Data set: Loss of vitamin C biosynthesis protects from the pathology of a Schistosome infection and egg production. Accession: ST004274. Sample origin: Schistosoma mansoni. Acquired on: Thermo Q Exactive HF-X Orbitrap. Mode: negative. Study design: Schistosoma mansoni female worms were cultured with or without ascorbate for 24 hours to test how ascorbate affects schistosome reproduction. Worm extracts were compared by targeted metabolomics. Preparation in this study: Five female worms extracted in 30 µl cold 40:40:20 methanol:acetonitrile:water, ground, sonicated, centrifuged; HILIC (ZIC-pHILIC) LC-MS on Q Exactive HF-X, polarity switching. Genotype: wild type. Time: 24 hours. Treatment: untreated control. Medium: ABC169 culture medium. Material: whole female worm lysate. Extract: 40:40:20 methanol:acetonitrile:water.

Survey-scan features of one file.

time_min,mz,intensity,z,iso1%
8.48,351.012,1.2e5,-,-
8.48,275.089,1.1e5,-,-
8.48,265.148,1.0e5,-,-
8.50,203.067,2.1e6,1,7
8.50,329.030,1.4e6,1,12
8.50,174.041,1.1e6,-,-
8.50,164.011,4.0e5,-,-
8.50,239.067,2.8e5,-,-
8.50,113.036,2.6e5,-,-
8.50,375.160,1.7e5,-,-
8.50,151.984,1.3e5,-,-
8.50,225.049,1.2e5,-,-
8.52,241.012,5.6e5,-,-
8.52,240.020,4.6e5,-,-
8.52,232.130,4.5e5,-,-
8.52,450.173,4.4e5,-,-
8.52,360.011,3.0e5,-,-
8.52,283.105,2.7e5,-,-
8.52,173.045,2.4e5,-,-
8.52,191.056,1.3e5,-,-
8.52,229.012,1.2e5,-,-
8.52,296.038,1.1e5,-,-
8.54,361.007,1.1e6,1,11
8.54,260.999,6.4e5,-,-
8.54,120.012,3.7e5,-,-
8.54,173.093,2.8e5,-,-
8.54,266.940,2.5e5,-,-
8.54,158.989,2.0e5,-,-
8.54,196.073,1.4e5,-,-
8.54,231.062,1.3e5,-,-
8.54,194.046,1.2e5,-,-
8.54,156.030,1.1e5,-,-
8.56,179.013,1.3e6,-,-
8.56,188.963,1.0e6,-,-
8.56,166.054,7.0e5,-,-
8.56,155.065,3.0e5,-,-
8.56,192.988,2.7e5,-,-
8.56,188.056,2.6e5,-,-
8.56,276.972,2.5e5,-,-
8.56,88.025,2.4e5,-,-
8.56,357.104,2.3e5,-,-
8.56,273.157,1.8e5,-,-
8.56,223.020,1.6e5,-,-
8.57,291.049,2.4e6,1,5
8.57,179.062,1.2e6,1,21
8.57,215.091,3.4e5,-,-
8.57,140.012,3.3e5,-,-
8.57,122.025,3.1e5,-,-
8.57,199.134,2.2e5,-,-
8.57,243.067,2.0e5,-,-
8.57,445.082,1.7e5,-,-
8.57,285.027,1.5e5,-,-
8.57,213.186,1.5e5,-,-
8.59,179.059,1.6e6,1,15
8.59,239.145,1.2e6,-,-
8.59,179.051,1.1e6,-,-
8.59,179.050,1.1e6,-,-
8.59,239.007,1.0e6,-,-
8.59,239.070,9.7e5,-,-
8.59,260.023,6.5e5,-,-
8.59,199.072,5.9e5,-,-
8.59,555.154,5.8e5,-,-
8.59,334.126,5.4e5,-,-
8.59,237.091,5.1e5,-,-
8.59,87.010,3.7e5,-,-
8.59,242.052,3.7e5,-,-
8.59,179.069,3.6e5,-,-
8.59,177.040,3.4e5,-,-
8.59,125.899,3.2e5,-,-
8.59,284.029,3.1e5,-,-
8.59,77.040,2.5e5,-,-
8.59,114.936,2.5e5,-,-
8.59,265.019,2.4e5,-,-
8.59,470.142,2.1e5,-,-
8.59,179.038,2.1e5,-,-
8.59,154.065,2.1e5,-,-
8.59,165.005,1.9e5,-,-
8.59,161.084,1.7e5,-,-
8.61,282.034,1.1e6,-,-
8.61,143.035,6.7e5,-,-
8.61,145.051,6.0e5,-,-
8.61,129.019,4.7e5,-,-
8.61,121.005,3.5e5,-,-
8.61,71.014,3.4e5,-,-
8.61,165.007,3.3e5,-,-
8.61,308.099,3.0e5,-,-
8.61,280.020,3.0e5,-,-
8.61,205.052,2.4e5,-,-
8.61,121.026,2.1e5,-,-
8.61,79.957,1.6e5,-,-
8.61,278.981,1.6e5,-,-
8.61,217.090,1.4e5,-,-
8.63,125.024,3.2e6,1,7
8.63,300.049,2.7e6,1,9
8.63,99.009,1.6e6,-,-
8.63,165.015,1.1e6,-,-
8.63,261.059,1.0e6,-,-
8.63,359.120,9.9e5,-,-
8.63,547.168,7.7e5,-,-
8.63,159.030,6.1e5,-,-
8.63,165.024,4.8e5,-,-
8.63,221.012,4.6e5,-,-
8.63,85.029,4.4e5,-,-
8.63,97.029,4.1e5,-,-
8.63,275.125,3.5e5,-,-
8.63,95.014,2.7e5,-,-
8.63,99.045,2.6e5,-,-
8.63,261.073,2.6e5,-,-
8.63,123.009,2.4e5,-,-
8.63,261.092,2.1e5,-,-
8.63,300.493,1.9e5,-,-
8.63,339.200,1.3e5,-,-
8.65,258.038,3.2e6,1,7
8.65,141.019,1.6e6,-,-
8.65,165.059,1.4e6,-,-
8.65,290.099,8.0e5,-,-
8.65,554.158,3.9e5,-,-
8.65,225.062,3.5e5,-,-
8.65,111.009,3.5e5,-,-
8.65,77.040,3.4e5,-,-
8.65,284.033,2.6e5,-,-
8.65,116.972,2.0e5,-,-
8.65,317.110,1.9e5,-,-
8.65,165.008,1.8e5,-,-
8.65,295.994,1.8e5,-,-
8.65,212.075,1.8e5,-,-
8.65,269.089,1.8e5,-,-
8.65,300.491,1.7e5,-,-
8.65,255.060,1.5e5,-,-
8.65,365.051,1.3e5,-,-
8.65,77.878,1.2e5,-,-
8.65,77.833,1.1e5,-,-
8.67,164.981,1.2e6,1,16
8.67,382.100,1.2e6,1,13
8.67,165.023,1.1e6,-,-
8.67,239.072,5.6e5,-,-
8.67,121.055,4.4e5,-,-
8.67,171.041,4.0e5,-,-
8.67,225.408,3.8e5,-,-
8.67,471.078,1.6e5,-,-
8.67,171.077,1.4e5,-,-
8.67,335.079,1.3e5,-,-
8.69,274.105,1.6e6,-,-
8.69,277.033,4.5e5,-,-
8.69,260.125,4.0e5,-,-
8.69,204.071,1.6e5,-,-
8.69,140.035,1.4e5,-,-
8.71,122.033,2.6e6,-,-
8.71,193.035,9.2e5,-,-
8.71,168.991,8.1e5,-,-
8.71,93.035,5.2e5,-,-
8.71,189.052,3.3e5,-,-
8.71,673.202,3.2e5,-,-
8.71,207.045,2.3e5,-,-
8.71,337.001,2.3e5,-,-
8.71,330.094,1.5e5,-,-
8.71,127.897,1.4e5,-,-
8.73,260.089,2.0e6,-,-
8.73,221.060,8.1e5,-,-
8.73,242.078,4.2e5,-,-
8.73,202.120,3.0e5,-,-
8.73,272.089,2.0e5,-,-
8.75,171.006,1.8e6,-,-
8.75,265.083,4.8e5,-,-
8.75,274.141,4.6e5,-,-
8.75,196.073,4.1e5,-,-
8.75,299.065,2.0e5,-,-
8.75,100.986,1.6e5,-,-
8.75,121.033,1.1e5,-,-
8.75,338.997,1.0e5,-,-
8.76,154.947,2.2e5,-,-
8.76,165.032,2.0e5,-,-
8.76,137.035,1.1e5,-,-
8.76,283.255,1.1e5,-,-
8.78,374.157,1.5e6,1,18
8.78,165.015,7.6e5,-,-
8.78,219.062,7.1e5,-,-
8.78,201.052,2.9e5,-,-
8.78,457.194,2.6e5,-,-
8.78,147.946,1.3e5,-,-
8.80,558.064,2.8e6,1,19
8.80,165.030,1.9e5,-,-
8.80,580.046,1.6e5,-,-
8.80,596.020,1.2e5,-,-
8.82,165.016,5.7e5,-,-
8.82,343.995,2.9e5,-,-
8.82,276.084,2.0e5,-,-
8.82,121.039,1.1e5,-,-
8.84,164.981,1.0e6,1,8
8.84,165.060,8.8e5,-,-
8.84,228.063,2.0e5,-,-
8.86,174.041,8.5e5,-,-
8.86,341.109,3.3e5,-,-
8.86,194.906,2.7e5,-,-
8.86,191.056,1.2e5,-,-
8.86,401.130,1.2e5,-,-
8.86,431.178,1.2e5,-,-
8.86,227.165,1.0e5,-,-
8.86,198.954,1.0e5,-,-
8.88,88.042,5.9e5,-,-
8.88,77.040,2.5e5,-,-
8.88,243.028,1.8e5,-,-
8.90,445.053,2.8e6,1,13
8.90,323.029,2.4e6,1,9
8.90,246.073,3.2e5,-,-
8.90,157.062,1.4e5,-,-
8.92,303.095,2.5e5,-,-
8.94,291.084,1.5e6,1,14
8.94,352.997,2.0e5,-,-
8.94,255.225,1.6e5,-,-
8.94,413.124,1.5e5,-,-
8.94,354.994,1.3e5,-,-
8.94,421.006,1.3e5,-,-
8.94,126.019,1.1e5,-,-
8.95,213.186,1.1e5,-,-
8.97,101.061,2.0e6,-,-
8.97,324.945,3.4e5,-,-
8.97,228.958,1.5e5,-,-
8.97,383.052,1.2e5,-,-
8.97,493.026,1.2e5,-,-
8.99,168.991,1.6e6,-,-
8.99,338.989,8.9e5,-,-
8.99,628.056,5.7e5,-,-
8.99,246.968,5.3e5,-,-
8.99,374.132,3.7e5,-,-
8.99,335.017,3.0e5,-,-
8.99,398.956,1.8e5,-,-
8.99,461.081,1.7e5,-,-
8.99,348.001,1.0e5,-,-
9.01,94.981,2.8e6,-,-
9.01,302.533,1.8e6,2,24
9.01,326.934,4.1e5,-,-
9.01,401.016,2.4e5,-,-
9.01,644.030,2.1e5,-,-
9.01,618.086,1.5e5,-,-
9.01,386.901,1.1e5,-,-
9.03,165.058,3.9e5,-,-
9.03,399.010,3.2e5,-,-
9.03,400.146,2.2e5,-,-
9.03,119.011,1.7e5,-,-
9.03,306.989,1.5e5,-,-
9.03,340.125,1.3e5,-,-
9.03,605.794,1.3e5,-,-
9.03,89.009,1.1e5,-,-
9.05,133.014,1.3e6,-,-
9.05,266.968,6.1e5,-,-
9.05,179.014,2.5e5,-,-
9.05,726.033,2.0e5,-,-
9.05,766.108,1.4e5,-,-
9.05,605.799,1.3e5,-,-
9.05,229.047,1.3e5,-,-
9.05,224.023,1.3e5,-,-
9.05,144.992,1.3e5,-,-
9.07,382.550,3.8e5,-,-
9.07,606.355,1.1e5,-,-
9.07,185.082,1.1e5,-,-
9.09,254.913,1.4e6,-,-
9.09,314.905,4.9e5,-,-
9.09,314.880,3.8e5,-,-
9.09,336.888,2.4e5,-,-
9.09,330.879,2.1e5,-,-
9.09,386.956,1.8e5,-,-
9.09,412.882,1.7e5,-,-
9.09,352.861,1.7e5,-,-
9.09,196.951,1.6e5,-,-
9.09,144.066,1.2e5,-,-
9.09,394.846,1.2e5,-,-
9.09,459.031,1.2e5,-,-
9.09,280.910,1.2e5,-,-
9.09,350.935,1.2e5,-,-
9.09,80.963,1.0e5,-,-
9.11,176.936,3.3e6,-,-
9.11,174.947,2.0e6,-,-
9.11,216.928,1.0e6,-,-
9.11,334.880,8.0e5,-,-
9.11,326.989,7.7e5,-,-
9.11,292.923,6.4e5,-,-
9.11,196.895,3.8e5,-,-
9.11,232.902,3.5e5,-,-
9.11,158.925,2.2e5,-,-
9.11,198.918,2.2e5,-,-
9.11,414.846,2.1e5,-,-
9.11,202.072,2.0e5,-,-
9.11,297.153,1.3e5,-,-
9.11,138.980,1.3e5,-,-
9.11,118.951,1.1e5,-,-
9.11,434.864,1.1e5,-,-
9.13,178.973,1.1e6,-,-
9.13,147.030,7.8e5,-,-
9.13,73.029,7.0e5,-,-
9.13,236.903,6.6e5,-,-
9.13,170.997,2.9e5,-,-
9.13,311.169,2.5e5,-,-
9.13,325.184,2.3e5,-,-
9.13,643.958,1.5e5,-,-
9.13,132.946,1.3e5,-,-
9.13,119.032,1.2e5,-,-
9.13,378.981,1.2e5,-,-
9.15,523.999,5.0e5,-,-
9.15,495.183,4.0e5,2,59
9.15,853.052,1.8e5,-,-
9.15,408.012,1.7e5,-,-
9.15,296.870,1.4e5,-,-
9.15,489.041,1.3e5,-,-
9.15,96.977,1.2e5,-,-
9.15,96.963,1.2e5,-,-
9.16,347.040,8.6e5,1,12
9.16,448.004,8.4e5,1,12
9.16,545.980,6.8e5,1,12
9.16,112.040,6.2e5,-,-
9.16,289.115,4.4e5,-,-
9.16,181.014,4.2e5,-,-
9.16,427.019,3.5e5,-,-
9.16,322.045,2.5e5,-,-
9.16,561.955,2.3e5,-,-
9.16,991.373,2.0e5,1,47
9.16,308.058,1.9e5,-,-
9.16,94.030,1.5e5,-,-
9.16,102.064,1.3e5,-,-
9.16,175.946,1.2e5,-,-
9.16,360.116,1.2e5,-,-
9.16,287.995,1.1e5,-,-
9.18,175.025,2.4e6,1,6
9.18,356.999,7.1e5,-,-
9.18,508.012,3.7e5,-,-
9.18,165.015,3.0e5,-,-
9.18,190.018,2.9e5,-,-
9.18,463.978,2.8e5,-,-
9.18,567.963,1.6e5,-,-
9.18,583.936,1.5e5,-,-
9.18,565.955,1.2e5,-,-
9.18,416.966,1.1e5,-,-
9.18,225.007,1.1e5,-,-
9.20,503.999,2.3e5,-,-
9.20,173.082,1.3e5,-,-
9.20,179.035,1.2e5,-,-
9.20,157.014,1.1e5,-,-
9.20,238.977,1.1e5,-,-
9.22,316.954,5.0e5,-,-
9.22,179.014,3.0e5,-,-
9.24,252.924,2.5e5,-,-
9.24,315.958,1.7e5,-,-
9.26,115.004,2.7e6,-,-
9.26,237.091,2.0e6,-,-
9.26,79.957,3.6e5,-,-
9.26,96.976,1.6e5,-,-
9.26,160.025,1.5e5,-,-
9.26,225.410,1.5e5,-,-
9.26,200.943,1.3e5,-,-
9.26,137.044,1.1e5,-,-
9.28,210.028,5.2e5,-,-
9.28,165.023,4.3e5,-,-
9.28,119.037,2.0e5,-,-
9.28,166.014,1.6e5,-,-
9.28,312.891,1.2e5,-,-
9.28,131.071,1.2e5,-,-
9.30,179.014,3.3e5,-,-
9.30,255.230,3.0e5,-,-
9.30,392.943,2.8e5,-,-
9.30,234.914,2.6e5,-,-
9.30,283.260,1.5e5,-,-
9.32,101.024,3.1e6,1,4
9.32,236.988,2.5e6,-,-
9.32,213.150,1.2e5,-,-
9.32,241.012,1.1e5,-,-
9.32,154.928,1.0e5,-,-
9.32,461.189,1.0e5,-,-
9.34,133.043,4.1e5,-,-
9.36,289.033,1.3e6,1,9
9.36,425.081,1.2e6,1,15
9.36,489.993,1.3e5,-,-
9.36,255.225,1.2e5,-,-
9.37,94.981,2.8e6,-,-
9.37,319.043,2.7e5,-,-
9.37,210.008,1.8e5,-,-
9.37,447.063,1.1e5,-,-
9.37,153.030,1.1e5,-,-
9.39,101.024,3.0e6,1,4
9.39,298.932,1.4e5,-,-
9.41,103.004,6.0e5,-,-
9.41,165.015,3.9e5,-,-
9.41,194.906,2.0e5,-,-
9.41,137.996,1.4e5,-,-
9.41,98.967,1.4e5,-,-
9.41,183.974,1.2e5,-,-
9.43,133.043,6.7e5,-,-
9.43,133.011,3.2e5,-,-
9.43,360.141,2.0e5,-,-
9.43,368.059,1.6e5,-,-
9.43,474.184,1.5e5,-,-
9.43,134.865,1.1e5,-,-
9.45,576.209,3.0e5,2,63
9.45,260.976,1.0e5,-,-
9.47,146.025,1.7e5,-,-
9.47,77.040,1.2e5,-,-
9.47,121.005,1.0e5,-,-
9.49,237.991,1.8e5,-,-
9.49,238.985,1.5e5,-,-
9.51,252.973,2.0e5,-,-
9.51,225.409,1.8e5,-,-
